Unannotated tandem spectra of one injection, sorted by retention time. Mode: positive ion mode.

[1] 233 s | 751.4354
(247.166 252) (248.170 21) (387.213 999) (388.217 137)

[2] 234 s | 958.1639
(286.062 33) (287.070 551) (288.075 52) (289.049 214) (305.081 55) (307.059 252) (315.065 819) (316.071 228) (325.070 311) (333.075 496) (334.079 45) (343.041 79) (347.035 34) (361.051 43) (371.037 260) (372.040 43) (389.047 139) (392.065 44) (399.031 325) (400.037 34) (407.056 68) (417.042 277) (425.068 238) (435.052 999) (436.056 119) (453.063 304) (471.073 395) (472.077 36)

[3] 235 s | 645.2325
(180.101 10) (278.982 17) (280.050 11) (334.995 22) (336.003 144) (337.006 12) (345.016 60) (350.055 24) (363.026 13) (374.055 41) (391.063 13) (392.065 905) (393.068 98) (419.089 18) (448.128 999) (449.131 128)

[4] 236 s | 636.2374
(124.039 40) (138.091 22) (162.091 8) (180.102 54) (260.038 10) (277.054 11) (278.050 135) (279.052 11) (296.059 10) (362.070 19) (383.071 13) (400.073 14) (401.081 19) (410.093 14) (415.134 16) (421.123 11) (428.105 10) (438.138 13) (439.133 152) (440.136 25) (442.084 61) (456.149 55) (457.144 633) (458.146 74) (471.125 9) (472.131 25) (579.167 16) (636.238 999)

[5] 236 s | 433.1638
(211.064 33) (221.097 10) (229.074 41) (236.058 44) (247.085 12) (254.069 148) (272.080 999) (273.084 66) (273.179 13) (277.085 18) (290.091 281) (291.094 16) (295.096 72) (338.090 11) (392.065 31) (415.167 18) (433.164 829)

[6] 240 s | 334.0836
(105.033 18) (130.065 13) (133.065 20) (155.034 10) (158.974 84) (176.984 36) (177.091 39) (194.118 12) (224.036 15) (234.148 40) (252.030 66) (270.042 609) (271.045 46) (288.052 650) (289.055 44) (293.058 999) (294.060 88) (311.068 214) (312.071 18) (334.084 143)

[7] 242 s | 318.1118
(161.096 12) (179.106 18) (211.064 19) (229.074 22) (236.058 33) (254.069 127) (272.080 999) (273.084 58) (277.083 23) (290.091 269) (291.094 15) (295.096 129) (313.106 16)

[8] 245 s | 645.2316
(180.102 10) (198.112 12) (278.982 18) (280.050 11) (334.995 21) (336.003 154) (337.006 11) (345.016 54) (350.055 22) (374.055 42) (391.062 14) (392.065 931) (393.068 97) (419.089 16) (448.128 999) (449.131 136)

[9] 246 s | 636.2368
(124.039 40) (138.091 23) (162.055 15) (180.102 56) (277.053 13) (278.050 145) (279.051 12) (296.059 12) (362.071 22) (400.074 15) (401.081 22) (410.094 12) (415.134 19) (419.176 13) (421.124 11) (438.136 12) (439.133 164) (440.136 34) (442.084 74) (456.150 58) (456.273 10) (457.144 725) (458.147 112) (471.124 21) (472.130 30) (579.167 16) (618.326 13) (636.238 999)

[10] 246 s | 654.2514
(124.039 11) (180.101 31) (277.054 13) (278.050 155) (279.052 17) (296.060 15) (321.104 15) (362.070 25) (400.072 15) (401.081 16) (415.133 19) (439.133 77) (440.135 12) (442.084 25) (456.149 62) (457.144 999) (458.146 172) (548.265 45) (636.238 65) (637.233 16) (654.259 20)

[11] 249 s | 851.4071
(321.102 50) (331.174 11) (349.184 25) (363.113 17) (363.184 41) (378.124 19) (378.195 13) (382.154 26) (406.191 19) (415.233 13) (419.174 999) (420.177 142) (424.201 31) (455.225 117) (456.229 33) (520.270 33) (530.255 26) (548.265 436) (549.268 83) (566.276 25) (654.307 66) (655.308 16)

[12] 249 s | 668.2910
(58.065 98) (198.112 77) (272.080 80) (286.143 28) (332.178 33) (337.171 42) (343.151 27) (346.175 80) (365.148 289) (366.153 31) (383.159 767) (384.162 72) (390.191 101) (390.692 29) (399.196 159) (399.698 43) (401.170 61) (406.175 94) (443.212 47) (452.217 723) (452.719 300) (453.222 54) (526.234 44) (534.259 31) (544.244 104) (562.253 703) (563.258 108) (668.295 999)

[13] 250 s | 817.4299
(245.151 42) (313.163 45) (321.189 17) (331.173 75) (349.184 189) (350.187 21) (385.202 90) (386.206 13) (419.174 40) (455.226 999) (456.228 156)

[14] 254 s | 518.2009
(86.096 54) (121.101 18) (153.091 22) (156.102 22) (161.096 18) (162.054 35) (180.065 34) (188.034 28) (195.149 20) (198.112 290) (199.116 23) (206.045 125) (215.070 18) (217.086 49) (223.144 23) (235.096 32) (243.065 999) (244.068 72) (261.075 127) (281.186 34) (289.070 22) (303.050 29) (303.086 76) (309.182 28) (347.160 18) (477.283 31) (500.263 201) (501.269 21)

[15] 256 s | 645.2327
(180.102 11) (278.982 17) (280.050 12) (334.995 24) (336.003 158) (345.016 65) (350.055 23) (363.027 10) (374.055 43) (391.060 17) (392.065 999) (393.068 97) (419.090 18) (429.135 30) (447.135 11) (448.128 989) (449.130 126)

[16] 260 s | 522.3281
(58.065 499) (86.096 26) (100.039 23) (134.096 47) (168.101 13) (180.102 78) (185.092 999) (186.095 45) (212.128 19) (224.065 22) (225.069 15) (298.175 91) (378.239 15) (459.259 46)

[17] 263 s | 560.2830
(151.072 6) (198.112 11) (336.167 13) (399.214 9) (412.231 6) (435.234 7) (516.295 6) (532.289 205) (533.291 33) (543.272 6) (560.283 999)

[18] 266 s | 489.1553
(74.096 26) (180.101 18) (278.982 33) (280.050 19) (293.992 18) (322.060 11) (334.995 30) (336.003 196) (337.006 17) (345.016 99) (346.020 13) (349.047 11) (350.055 38) (363.026 15) (374.055 54) (391.057 38) (392.065 999) (393.068 111) (419.089 19) (448.128 758) (449.131 108) (489.156 19)

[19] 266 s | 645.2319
(180.102 21) (278.982 16) (280.050 12) (311.196 12) (334.995 23) (336.003 167) (337.006 14) (345.016 65) (350.055 25) (363.026 13) (374.055 44) (391.061 14) (392.066 964) (393.069 91) (419.089 16) (447.138 11) (448.128 999) (449.130 127) (601.017 24) (617.045 11)

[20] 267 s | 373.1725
(81.070 32) (95.049 25) (95.085 36) (97.065 24) (99.080 24) (107.085 30) (109.101 22) (119.086 23) (123.044 25) (127.075 35) (145.101 32) (149.096 21) (151.039 46) (164.068 213) (173.096 21) (178.084 242) (201.090 23) (201.127 30) (219.137 31) (289.049 29) (313.151 74) (331.162 999) (332.166 102) (333.075 364) (333.178 23) (337.179 66) (355.190 142) (373.170 949)

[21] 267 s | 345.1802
(95.049 49) (107.085 38) (109.101 49) (120.081 805) (121.084 38) (123.044 49) (131.049 37) (138.127 73) (141.054 48) (145.101 82) (147.117 47) (149.059 36) (156.102 40) (159.116 46) (186.091 31) (187.148 102) (201.163 60) (221.116 31) (229.158 33) (232.096 55) (254.154 185) (282.148 57) (299.175 469) (300.155 172) (309.184 38) (317.185 58) (327.195 93) (345.178 999)

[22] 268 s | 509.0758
(226.950 10) (259.059 12) (312.980 13) (313.984 10) (329.979 12) (330.989 36) (331.997 33) (347.992 121) (348.999 44) (371.008 12) (383.009 45) (388.023 27) (396.997 78) (398.001 11) (409.995 38) (411.002 24) (414.002 35) (424.011 14) (425.020 27) (429.013 23) (435.001 11) (438.027 15) (452.005 56) (453.013 693) (454.016 77) (477.209 23) (480.036 17) (509.076 999)

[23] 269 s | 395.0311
(74.096 114) (81.070 15) (93.070 10) (95.085 11) (107.085 18) (109.101 21) (119.085 14) (121.101 15) (133.101 12) (134.096 14) (145.101 18) (153.054 13) (159.116 13) (187.148 12) (198.112 47) (312.977 79) (330.989 872) (331.992 90) (344.968 34) (349.000 831) (350.003 85) (353.154 22) (354.005 999) (355.008 125) (359.182 11) (372.016 72) (377.231 12) (395.032 180)

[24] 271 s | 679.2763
(219.068 27) (235.064 16) (237.079 266) (238.083 15) (249.079 19) (255.090 137) (260.095 22) (313.110 20) (331.121 18) (341.104 11) (359.116 404) (360.119 41) (377.126 999) (378.130 106) (395.137 42) (400.142 107) (401.146 13) (499.164 35) (539.231 39) (679.276 554)

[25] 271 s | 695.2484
(235.041 149) (253.052 68) (267.031 859) (268.034 69) (276.068 36) (311.072 33) (329.083 179) (330.086 24) (339.067 33) (343.062 53) (356.070 56) (357.077 179) (358.080 27) (361.072 16) (374.081 53) (375.088 898) (376.091 124) (392.103 18) (393.099 999) (394.102 136) (416.114 134) (417.118 21) (514.127 47) (515.133 64) (555.202 67) (556.205 15) (677.236 20) (695.249 789)

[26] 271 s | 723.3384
(219.068 33) (235.064 21) (237.079 385) (238.083 24) (249.079 30) (255.090 199) (260.095 43) (263.132 52) (281.142 31) (313.110 31) (331.121 27) (341.104 15) (343.150 41) (359.115 451) (360.119 48) (377.126 986) (378.129 112) (385.165 37) (395.137 44) (400.142 159) (401.146 20) (403.173 141) (404.176 21) (421.189 107) (443.246 124) (583.293 379) (584.296 84) (723.339 999)

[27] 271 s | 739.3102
(235.041 51) (243.083 127) (251.036 187) (259.078 161) (261.093 96) (267.031 388) (268.034 36) (293.083 999) (294.086 108) (329.083 74) (343.150 41) (357.077 74) (362.117 297) (363.121 34) (375.088 345) (376.091 59) (383.130 112) (393.099 351) (394.102 48) (401.140 306) (402.143 49) (416.115 84) (419.150 753) (420.152 111) (442.167 119) (542.233 164) (599.265 69) (739.312 713)

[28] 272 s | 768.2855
(307.013 240) (310.064 66) (335.008 163) (352.151 207) (353.154 183) (356.070 254) (363.075 87) (374.081 250) (375.084 48) (387.214 62) (391.070 628) (392.072 211) (409.080 51) (413.128 38) (431.138 325) (432.096 63) (432.143 42) (437.215 476) (438.218 587) (439.227 280) (448.127 75) (449.133 44) (535.165 47) (570.023 101) (571.032 280) (571.184 999) (572.036 45) (572.188 214)

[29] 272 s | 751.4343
(58.065 11) (134.096 18) (163.036 11) (180.102 39) (181.105 13) (247.166 283) (248.170 26) (303.158 12) (312.170 14) (321.169 54) (387.213 999) (388.217 147) (415.233 37) (437.215 75) (438.218 14)

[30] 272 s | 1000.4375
(70.007 36) (237.080 82) (255.090 35) (359.116 192) (360.120 39) (377.126 659) (378.129 152) (379.130 24) (395.136 24) (400.143 109) (401.148 38) (434.207 42) (437.215 136) (438.218 39) (471.192 23) (493.023 29) (494.028 28) (499.161 41) (509.076 38) (539.233 34) (567.096 193) (568.099 155) (585.107 172) (586.112 115) (586.268 24) (679.276 999) (680.280 493) (681.280 56)

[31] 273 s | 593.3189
(58.065 45) (132.081 20) (236.099 10) (245.104 16) (255.110 33) (312.170 23) (321.140 33) (361.198 14) (397.223 10) (420.208 23) (425.202 17) (434.206 938) (434.708 59) (435.210 17) (453.178 13) (471.190 44) (489.201 17) (516.270 38) (534.282 185) (535.285 23) (575.308 30) (593.319 999)

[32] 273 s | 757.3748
(163.036 20) (203.104 56) (343.151 196) (344.154 23) (401.194 39) (437.215 999) (438.218 164)

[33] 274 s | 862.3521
(278.981 14) (280.050 10) (309.090 21) (312.170 12) (334.995 20) (336.003 131) (345.016 55) (350.055 21) (363.026 11) (374.055 44) (390.070 11) (391.059 27) (392.065 918) (393.068 95) (397.222 10) (419.089 19) (422.173 18) (446.132 10) (447.135 12) (448.128 999) (449.131 135) (467.112 21) (489.155 12) (584.155 13) (622.194 26) (665.249 34)

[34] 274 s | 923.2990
(312.170 16) (347.992 20) (396.997 23) (414.001 12) (425.019 10) (452.006 27) (453.013 375) (454.016 44) (507.080 12) (508.081 13) (509.075 999) (510.078 141) (666.257 17)

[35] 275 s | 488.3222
(72.081 43) (74.096 999) (75.100 22) (278.982 19) (334.995 18) (336.003 100) (345.016 54) (350.055 20) (374.055 30) (391.058 29) (392.066 585) (419.089 12) (448.128 439)

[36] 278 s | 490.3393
(74.096 999) (75.100 27) (336.002 38) (337.006 49) (345.016 15) (346.019 28) (351.058 11) (375.058 17) (392.065 116) (393.068 315) (394.070 36) (448.128 29) (449.131 294) (450.133 37)

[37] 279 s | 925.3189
(134.096 12) (347.992 19) (392.066 19) (396.997 22) (414.002 14) (417.248 11) (425.019 12) (437.215 14) (439.230 18) (448.128 20) (452.005 27) (453.013 399) (454.016 88) (455.017 12) (480.037 10) (507.080 11) (508.082 13) (509.076 999) (510.079 258) (511.081 39) (667.264 19) (668.271 17) (728.210 14)

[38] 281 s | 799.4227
(245.151 10) (306.142 17) (383.182 20) (385.198 31) (403.209 21) (411.236 10) (437.215 116) (438.218 94) (439.230 999) (440.233 159)

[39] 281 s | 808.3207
(108.093 42) (121.101 198) (202.135 63) (228.059 133) (230.075 103) (274.065 85) (307.013 187) (324.116 30) (335.008 100) (351.075 81) (352.113 36) (363.075 62) (368.106 43) (370.122 53) (372.124 31) (391.070 388) (392.071 232) (396.100 92) (398.141 58) (409.082 34) (414.111 249) (415.115 39) (432.097 67) (439.230 48) (448.128 87) (471.169 136) (611.216 999) (612.219 226)

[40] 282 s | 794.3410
(173.132 40) (188.156 48) (228.059 94) (230.075 320) (258.070 452) (260.085 59) (307.013 221) (335.008 140) (336.004 104) (363.074 63) (370.122 224) (372.137 60) (374.061 39) (382.123 57) (391.070 425) (392.067 753) (393.070 90) (400.132 102) (409.081 40) (437.215 84) (439.178 70) (439.232 63) (448.128 474) (449.131 71) (457.190 68) (579.226 63) (597.237 999) (598.240 227)

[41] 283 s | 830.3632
(58.065 32) (336.003 111) (345.016 45) (361.023 67) (374.056 33) (381.122 41) (387.038 41) (392.065 854) (393.068 97) (415.203 74) (416.078 144) (417.085 126) (425.127 56) (430.130 49) (439.230 53) (443.101 267) (444.104 36) (448.128 999) (449.131 153) (461.149 78) (470.124 92) (485.148 561) (486.152 90) (503.159 547) (504.162 84) (597.237 70) (615.247 107) (633.257 50)

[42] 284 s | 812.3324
(307.013 37) (322.060 40) (335.002 31) (336.003 146) (345.016 56) (350.055 195) (351.058 22) (368.065 20) (374.056 39) (391.072 76) (392.066 999) (393.069 140) (407.124 25) (416.127 31) (417.131 36) (419.128 119) (437.135 22) (448.128 862) (449.131 144) (473.187 20) (474.189 34) (517.150 200) (518.152 38) (573.212 581) (574.215 123) (613.232 23) (614.234 65) (615.242 81)

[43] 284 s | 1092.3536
(180.102 10) (278.982 20) (280.050 14) (334.995 24) (336.003 165) (337.007 12) (345.016 69) (350.055 28) (363.026 12) (374.055 43) (390.070 19) (391.067 14) (392.065 971) (393.068 100) (419.089 18) (446.132 17) (447.135 12) (448.128 999) (449.131 124)

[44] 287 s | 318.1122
(95.049 33) (95.085 17) (107.085 19) (123.044 36) (145.101 30) (161.096 45) (163.111 83) (167.106 20) (175.111 22) (211.064 18) (229.074 28) (236.058 37) (239.143 16) (254.069 116) (257.153 25) (267.137 17) (272.080 999) (273.083 68) (275.071 27) (277.085 55) (278.050 18) (285.147 18) (290.091 278) (291.094 19) (295.096 246) (296.099 20) (313.107 28) (318.113 28)

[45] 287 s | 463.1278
(85.065 19) (113.060 15) (134.096 15) (194.960 14) (196.977 54) (212.971 143) (214.987 35) (226.951 216) (230.982 69) (235.987 33) (240.966 999) (241.969 57) (258.977 142) (267.174 17) (281.993 89) (285.029 18) (297.029 16) (315.039 67) (338.055 15) (361.060 27) (409.272 17) (417.123 15) (418.130 87) (419.134 14) (427.282 28) (444.281 15) (445.293 22) (463.128 170)

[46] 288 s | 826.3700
(147.117 24) (336.003 95) (342.090 24) (345.016 37) (374.061 34) (376.084 51) (378.098 49) (390.069 48) (391.069 23) (392.066 761) (393.068 108) (406.094 729) (407.096 92) (416.151 29) (419.173 23) (446.133 41) (447.123 29) (448.128 680) (449.131 131) (483.171 26) (511.200 25) (539.196 115) (540.199 22) (545.203 45) (570.213 999) (571.217 203) (629.263 206) (630.267 49)

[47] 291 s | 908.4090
(326.067 18) (334.995 17) (336.003 101) (337.006 12) (345.016 41) (350.055 19) (374.056 28) (390.070 70) (391.065 17) (392.065 802) (393.068 106) (419.089 15) (419.174 15) (434.111 12) (446.133 87) (447.136 18) (448.128 999) (449.131 157) (450.133 12) (489.155 14) (618.248 11) (636.262 16) (637.266 29) (675.284 17) (693.295 33) (711.305 80) (712.313 13)

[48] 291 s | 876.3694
(278.982 14) (323.104 16) (334.995 18) (336.003 117) (345.016 46) (350.055 19) (363.026 10) (374.055 36) (390.070 18) (391.060 17) (392.065 876) (393.068 103) (419.089 17) (436.188 14) (446.131 16) (448.128 999) (449.131 138) (467.112 11) (489.155 14) (565.173 11) (636.210 23) (679.262 28)

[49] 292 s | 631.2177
(237.121 15) (278.982 25) (334.174 15) (334.995 31) (336.004 119) (336.040 27) (345.016 84) (350.055 19) (360.039 47) (374.056 24) (378.050 818) (379.053 74) (391.063 20) (392.066 577) (393.068 54) (405.076 17) (407.095 16) (416.132 19) (433.123 15) (433.173 21) (434.112 999) (435.116 110) (448.128 517) (449.131 61) (487.240 45) (533.243 80) (534.250 18) (571.218 15)

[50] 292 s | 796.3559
(230.075 57) (242.074 49) (258.070 50) (262.101 124) (307.013 119) (335.007 82) (336.004 137) (345.016 42) (354.128 27) (358.110 30) (363.074 36) (370.121 30) (374.060 52) (384.137 74) (391.070 316) (392.067 999) (393.070 162) (402.148 159) (429.195 118) (432.098 34) (448.128 759) (449.131 159) (459.206 498) (460.210 91) (523.091 29) (569.242 70) (599.253 916) (600.256 233)

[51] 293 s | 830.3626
(336.003 103) (345.016 37) (374.055 31) (391.065 16) (392.065 806) (393.068 96) (416.074 19) (418.132 23) (419.087 14) (443.100 28) (448.128 999) (449.131 163) (453.246 20) (461.149 17) (485.149 69) (486.151 14) (503.159 71) (504.161 14) (536.209 23) (554.218 45) (555.222 14) (572.228 15) (586.208 16) (597.237 43) (615.247 55) (616.249 16) (633.257 73) (634.263 17)

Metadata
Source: Alternaria
Mass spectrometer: Q Exactive
Time: 3 weeks
Method: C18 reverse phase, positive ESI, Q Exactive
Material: fungal culture extract
Extract: ethyl acetate
Title: Chemical and Genetic Fungal Diversity
